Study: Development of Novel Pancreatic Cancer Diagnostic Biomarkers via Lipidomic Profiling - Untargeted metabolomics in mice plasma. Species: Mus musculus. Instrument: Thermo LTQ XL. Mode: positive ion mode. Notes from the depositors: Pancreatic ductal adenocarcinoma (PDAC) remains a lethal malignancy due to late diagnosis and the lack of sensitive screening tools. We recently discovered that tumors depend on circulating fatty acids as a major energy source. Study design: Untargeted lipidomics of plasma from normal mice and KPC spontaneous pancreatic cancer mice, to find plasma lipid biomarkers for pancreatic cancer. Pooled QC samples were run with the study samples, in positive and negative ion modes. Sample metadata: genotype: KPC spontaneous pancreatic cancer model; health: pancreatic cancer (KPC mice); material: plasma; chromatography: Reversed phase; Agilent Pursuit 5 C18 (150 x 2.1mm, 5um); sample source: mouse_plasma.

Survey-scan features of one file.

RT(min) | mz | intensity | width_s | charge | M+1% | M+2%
13.45 | 369.349 | 5.2e6 | 34 | 1 | 29 | -
13.45 | 695.571 | 4.0e6 | 32 | 1 | 47 | -
13.87 | 282.174 | 4.6e5 | 6 | - | - | -
14.24 | 158.963 | 5.4e5 | 5 | - | - | -
14.27 | 461.354 | 5.3e5 | 5 | - | - | -
14.39 | 414.267 | 5.0e5 | 5 | - | - | -
14.44 | 461.354 | 4.6e5 | 6 | - | - | -
14.50 | 414.267 | 4.8e5 | 3 | - | - | -
14.54 | 83.046 | 6.6e5 | 3 | - | - | -
14.64 | 414.267 | 5.5e5 | 21 | - | - | -
14.85 | 282.174 | 6.1e5 | 70 | - | - | -
14.89 | 301.140 | 8.3e6 | 457 | 1 | 17 | -
14.89 | 281.171 | 3.9e6 | 479 | - | - | -
14.89 | 413.264 | 2.1e6 | 453 | - | - | -
14.89 | 365.301 | 1.0e6 | 134 | - | - | -
14.89 | 83.046 | 6.7e5 | 20 | - | - | -
14.93 | 393.296 | 7.8e5 | 120 | - | - | -
14.93 | 171.098 | 6.3e5 | 97 | - | - | -
15.06 | 149.022 | 1.3e6 | 525 | - | - | -
15.11 | 158.963 | 6.6e5 | 52 | - | - | -
15.29 | 185.092 | 1.5e6 | 423 | - | - | -
15.51 | 209.051 | 1.2e6 | 542 | - | - | -
15.58 | 369.349 | 5.9e6 | 40 | 1 | 26 | -
15.66 | 671.570 | 5.7e6 | 36 | 1 | 46 | -
15.82 | 171.098 | 5.7e5 | 6 | - | - | -
16.05 | 561.555 | 1.4e6 | 17 | - | - | -
16.23 | 282.174 | 5.3e5 | 4 | - | - | -
16.42 | 158.963 | 5.3e5 | 9 | - | - | -
16.56 | 282.174 | 6.0e5 | 47 | - | - | -
16.59 | 158.963 | 5.4e5 | 14 | - | - | -
16.59 | 414.267 | 5.2e5 | 4 | - | - | -
16.61 | 83.046 | 6.7e5 | 6 | - | - | -
16.96 | 83.046 | 6.3e5 | 7 | - | - | -
16.98 | 393.296 | 7.3e5 | 93 | - | - | -
16.99 | 309.202 | 1.0e6 | 463 | - | - | -
17.03 | 171.098 | 6.5e5 | 73 | - | - | -
17.05 | 414.267 | 4.9e5 | 14 | - | - | -
17.10 | 143.045 | 1.3e6 | 408 | - | - | -
17.15 | 115.014 | 8.0e5 | 225 | - | - | -
17.28 | 195.035 | 8.7e5 | 20 | - | - | -
17.28 | 461.354 | 4.9e5 | 8 | - | - | -
17.33 | 466.532 | 4.8e5 | 11 | - | - | -
17.39 | 171.098 | 3.3e5 | 7 | - | - | -
17.40 | 179.063 | 4.2e5 | 13 | - | - | -
17.52 | 226.950 | 3.3e6 | 14 | - | - | -
17.52 | 158.963 | 2.3e6 | 14 | - | - | -
17.52 | 294.938 | 7.3e5 | 12 | - | - | -
17.52 | 362.925 | 5.5e5 | 10 | - | - | -
17.54 | 134.117 | 5.5e5 | 12 | - | - | -
17.56 | 118.122 | 4.5e5 | 14 | - | - | -
17.57 | 90.976 | 1.2e6 | 14 | - | - | -
17.57 | 83.046 | 1.2e6 | 16 | - | - | -
17.63 | 220.933 | 5.4e5 | 6 | - | - | -
17.63 | 288.920 | 4.6e5 | 3 | - | - | -
17.68 | 185.092 | 3.5e5 | 4 | - | - | -
17.69 | 152.946 | 6.9e5 | 14 | - | - | -
17.72 | 205.074 | 6.4e6 | 11 | 1 | 7 | -
17.72 | 163.027 | 5.7e5 | 7 | - | - | -
17.73 | 145.016 | 7.5e6 | 10 | - | - | -
17.73 | 189.096 | 3.7e6 | 7 | 1 | 13 | -
17.73 | 161.065 | 1.1e6 | 6 | - | - | -
17.73 | 129.039 | 9.6e5 | 7 | - | - | -
17.73 | 177.042 | 8.5e5 | 8 | - | - | -
17.73 | 191.022 | 8.0e5 | 10 | - | - | -
17.73 | 274.974 | 5.5e5 | 4 | - | - | -
17.73 | 191.072 | 5.0e5 | 2 | - | - | -
17.73 | 116.985 | 4.6e5 | 3 | - | - | -
17.81 | 143.045 | 3.3e5 | 24 | - | - | -
17.82 | 185.092 | 3.9e5 | 33 | - | - | -
18.38 | 185.092 | 2.3e5 | 2 | - | - | -
18.63 | 191.022 | 2.5e5 | 15 | - | - | -
18.72 | 149.022 | 4.3e5 | 4 | - | - | -
19.04 | 149.035 | 5.3e5 | 26 | - | - | -
19.10 | 149.023 | 5.9e5 | 4 | - | - | -
19.23 | 149.023 | 6.8e5 | 3 | - | - | -
19.23 | 195.035 | 3.1e5 | 101 | - | - | -
19.30 | 149.116 | 2.9e5 | 7 | - | - | -
19.37 | 149.034 | 6.5e5 | 10 | - | - | -
19.66 | 152.946 | 3.2e5 | 18 | - | - | -
19.71 | 195.035 | 2.7e5 | 9 | - | - | -
19.92 | 195.035 | 3.0e5 | 8 | - | - | -
